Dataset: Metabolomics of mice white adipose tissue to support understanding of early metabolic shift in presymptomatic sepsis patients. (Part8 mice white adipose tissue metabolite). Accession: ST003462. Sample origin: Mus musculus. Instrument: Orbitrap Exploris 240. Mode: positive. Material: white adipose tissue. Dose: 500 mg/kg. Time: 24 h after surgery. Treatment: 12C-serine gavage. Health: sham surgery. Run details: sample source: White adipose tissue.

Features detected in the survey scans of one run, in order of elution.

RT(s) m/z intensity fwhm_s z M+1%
425 770.608 2.6e5 4 - -
425 770.790 2.2e5 4 - -
425 769.607 1.9e5 4 - -
425 769.701 1.6e5 3 - -
425 846.568 1.5e5 4 - -
425 705.056 1.5e5 3 3 91
425 706.391 1.1e5 3 - -
425 851.762 1.0e5 3 - -
425 278.888 9.0e4 17 - -
425 378.813 5.7e4 5 - -
426 88.021 6.3e5 3 - -
426 769.151 3.7e5 4 - -
426 845.965 3.4e5 3 2 57
426 770.517 3.0e5 3 - -
426 770.699 2.6e5 3 - -
426 847.569 2.1e5 3 - -
426 847.368 2.0e5 5 - -
426 566.428 1.9e5 3 - -
426 207.099 1.8e5 3 - -
426 706.475 1.7e5 4 - -
426 940.076 1.4e5 5 - -
426 939.848 1.3e5 5 3 105
426 939.961 1.3e5 4 - -
426 769.788 1.2e5 3 - -
426 772.607 1.2e5 4 - -
426 255.158 6.4e4 5 - -
426 148.097 5.5e4 6 - -
426 225.148 5.5e4 4 - -
426 245.138 4.1e5 3 - -
426 285.131 2.6e5 3 - -
426 705.140 2.3e5 7 - -
426 847.467 1.4e5 5 - -
426 847.769 1.3e5 3 2 80
426 386.275 1.2e5 5 - -
426 819.347 1.0e5 4 - -
426 73.969 6.9e4 7 - -
426 704.973 6.0e4 3 - -
427 306.155 2.6e5 3 - -
427 768.969 2.6e5 3 - -
427 343.136 2.4e5 3 - -
